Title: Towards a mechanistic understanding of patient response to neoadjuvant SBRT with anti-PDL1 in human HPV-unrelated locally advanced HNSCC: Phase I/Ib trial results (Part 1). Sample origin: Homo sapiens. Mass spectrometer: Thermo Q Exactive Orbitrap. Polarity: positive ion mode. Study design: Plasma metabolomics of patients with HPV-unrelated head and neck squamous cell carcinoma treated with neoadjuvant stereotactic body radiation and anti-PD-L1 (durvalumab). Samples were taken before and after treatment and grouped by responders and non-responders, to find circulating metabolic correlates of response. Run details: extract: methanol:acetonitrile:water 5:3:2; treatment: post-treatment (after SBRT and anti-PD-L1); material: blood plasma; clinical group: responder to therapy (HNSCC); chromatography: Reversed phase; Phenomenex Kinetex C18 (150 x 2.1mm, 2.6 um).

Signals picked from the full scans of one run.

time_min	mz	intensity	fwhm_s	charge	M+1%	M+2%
0.57	241.999	1.8e6	2	1	22	26
0.57	192.062	1.7e6	3	1	15	18
0.57	168.016	1.6e6	4	1	10	18
0.57	265.015	1.5e6	2	1	26	22
0.57	101.026	9.5e5	3	-	-	-
0.57	111.010	9.1e5	2	-	-	-
0.57	223.989	4.7e5	2	-	-	-
0.57	182.033	4.5e5	2	-	-	-
0.57	142.052	4.1e5	3	-	-	-
0.57	105.004	3.8e5	3	-	-	-
0.57	94.046	4.2e7	3	1	1	-
0.57	73.533	7.3e6	3	-	-	-
0.57	94.546	4.7e6	3	-	-	-
0.57	83.537	3.5e6	3	-	-	-
0.57	94.547	3.0e6	3	-	-	-
0.57	239.966	2.5e6	3	1	12	13
0.57	257.977	2.3e6	3	-	-	-
0.57	146.030	1.9e6	3	1	13	20
0.57	280.993	1.8e6	3	1	16	15
0.57	83.039	1.5e6	3	-	-	-
0.57	74.531	1.1e6	2	-	-	-
0.57	74.033	9.0e5	3	-	-	-
0.57	216.951	8.3e5	3	-	-	-
0.57	114.559	7.3e5	2	-	-	-
0.57	91.543	7.0e5	3	-	-	-
0.57	94.544	6.3e5	2	-	-	-
0.57	145.000	5.5e5	3	1	20	-
0.57	95.546	5.1e5	3	-	-	-
0.57	103.051	5.1e5	3	-	-	-
0.57	74.034	3.9e5	2	-	-	-
0.58	130.086	1.9e6	3	-	-	-
0.58	90.526	5.4e7	3	1	0	2
0.58	167.013	3.0e7	4	-	-	-
0.58	81.521	2.4e7	3	-	-	-
0.58	79.019	1.6e7	3	-	-	-
0.58	70.013	9.9e6	3	-	-	-
0.58	99.532	9.2e6	4	-	-	-
0.58	97.992	4.5e6	3	-	-	-
0.58	88.024	4.1e6	4	-	-	-
0.58	91.028	3.5e6	3	-	-	-
0.58	255.944	3.3e6	3	1	5	-
0.58	147.113	3.0e6	3	1	7	-
0.58	84.960	2.8e6	3	-	-	-
0.58	116.002	1.7e6	4	-	-	-
0.58	82.023	1.5e6	3	-	-	-
0.58	232.928	1.4e6	3	-	-	-
0.58	296.971	1.3e6	3	-	-	-
0.58	214.917	9.1e5	3	-	-	-
0.58	334.915	8.9e5	2	-	-	-
0.58	126.990	7.9e5	4	-	-	-
0.58	133.097	7.9e5	4	-	-	-
0.58	171.006	7.1e5	4	-	-	-
0.58	91.025	7.0e5	3	-	-	-
0.58	79.520	6.6e5	4	-	-	-
0.58	129.979	5.5e5	4	-	-	-
0.58	250.939	5.5e5	2	-	-	-
0.58	266.927	5.4e5	2	-	-	-
0.58	83.518	5.1e5	3	-	-	-
0.58	70.515	5.1e5	2	-	-	-
0.58	307.954	5.1e5	2	-	-	-
0.58	91.525	4.3e5	3	-	-	-
0.58	332.948	4.2e5	2	-	-	-
0.58	385.902	4.0e5	3	-	-	-
0.58	284.938	3.6e5	2	-	-	-
0.59	102.034	7.7e7	3	-	-	-
0.59	220.934	7.6e6	2	1	3	-
0.59	102.536	6.5e6	3	-	-	-
0.59	122.547	6.2e6	3	-	-	-
0.59	139.018	3.9e6	4	1	3	-
0.59	193.974	2.2e6	2	-	-	-
0.59	152.947	2.0e6	2	-	-	-
0.59	350.892	1.7e6	2	-	-	-
0.59	104.031	1.6e6	4	-	-	-
0.59	204.957	1.5e6	2	1	11	14
0.59	418.879	1.5e6	1	-	-	-
0.59	170.958	1.3e6	2	-	-	-
0.59	282.905	1.3e6	2	-	-	-
0.59	486.867	1.2e6	2	-	-	-
0.59	102.533	1.0e6	3	-	-	-
0.59	402.902	9.1e5	2	-	-	-
0.59	554.854	7.8e5	2	-	-	-
0.59	622.842	7.2e5	2	-	-	-
0.59	104.524	7.0e5	3	-	-	-
0.59	470.889	6.9e5	2	-	-	-
0.59	323.931	5.5e5	2	-	-	-
0.59	538.877	4.6e5	2	-	-	-
0.59	103.032	4.4e5	3	-	-	-
0.59	82.020	4.2e5	1	-	-	-
0.59	548.837	3.9e5	2	-	-	-
0.59	616.825	3.9e5	1	-	-	-
0.59	480.850	3.8e5	1	-	-	-
0.59	111.040	1.1e7	3	-	-	-
0.59	288.922	1.0e7	2	1	4	2
0.59	111.541	1.0e6	2	-	-	-
0.59	690.829	6.7e5	2	-	-	-
0.59	758.816	4.7e5	1	-	-	-
0.59	826.804	3.9e5	1	-	-	-
0.59	742.838	3.5e5	1	-	-	-
0.60	424.896	4.1e6	2	1	7	-
0.60	356.909	3.7e6	2	1	5	-
